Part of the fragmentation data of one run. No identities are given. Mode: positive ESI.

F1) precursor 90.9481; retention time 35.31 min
BEGIN PEAKS
{55.935, 228}
{57.935, 35}
{72.937, 999}
{90.948, 941}
END PEAKS

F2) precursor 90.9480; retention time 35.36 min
BEGIN PEAKS
{55.935, 199}
{59.931, 31}
{72.937, 999}
{90.948, 948}
END PEAKS

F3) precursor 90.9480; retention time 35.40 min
BEGIN PEAKS
{55.935, 185}
{57.935, 30}
{72.937, 999}
{90.948, 993}
END PEAKS

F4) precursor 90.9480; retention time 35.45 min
BEGIN PEAKS
{52.925, 31}
{55.935, 207}
{58.898, 32}
{72.937, 999}
{90.948, 984}
END PEAKS

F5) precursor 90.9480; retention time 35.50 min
BEGIN PEAKS
{55.935, 183}
{57.935, 56}
{72.937, 960}
{90.948, 999}
END PEAKS

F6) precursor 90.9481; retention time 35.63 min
BEGIN PEAKS
{55.935, 169}
{57.935, 74}
{72.937, 999}
{87.974, 31}
{89.088, 36}
{90.948, 895}
END PEAKS

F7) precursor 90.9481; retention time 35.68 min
BEGIN PEAKS
{51.928, 35}
{55.935, 198}
{57.935, 38}
{72.937, 999}
{90.948, 968}
END PEAKS

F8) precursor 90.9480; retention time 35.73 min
BEGIN PEAKS
{55.935, 192}
{72.937, 999}
{90.948, 915}
END PEAKS

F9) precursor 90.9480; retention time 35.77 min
BEGIN PEAKS
{55.920, 32}
{55.935, 165}
{57.935, 43}
{72.937, 999}
{90.948, 940}
END PEAKS

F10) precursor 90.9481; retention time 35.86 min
BEGIN PEAKS
{55.935, 213}
{63.420, 33}
{64.878, 40}
{72.937, 999}
{90.948, 929}
END PEAKS

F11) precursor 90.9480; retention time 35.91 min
BEGIN PEAKS
{55.935, 176}
{57.935, 48}
{65.039, 31}
{72.937, 999}
{75.945, 35}
{90.948, 922}
END PEAKS

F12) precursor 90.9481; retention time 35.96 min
BEGIN PEAKS
{55.935, 115}
{56.041, 31}
{57.935, 38}
{65.937, 32}
{72.937, 999}
{90.948, 886}
END PEAKS

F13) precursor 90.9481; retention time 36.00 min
BEGIN PEAKS
{53.011, 32}
{55.935, 196}
{72.937, 999}
{90.948, 975}
END PEAKS

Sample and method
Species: Mus musculus
Mass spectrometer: Orbitrap ID-X
Preparation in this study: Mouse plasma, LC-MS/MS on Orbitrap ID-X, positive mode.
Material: plasma
Treatment: Bothrops atrox venom
Method: positive mode, Orbitrap ID-X
Time: 6 h
Project: Snake Metabolomics bothrops Daboia
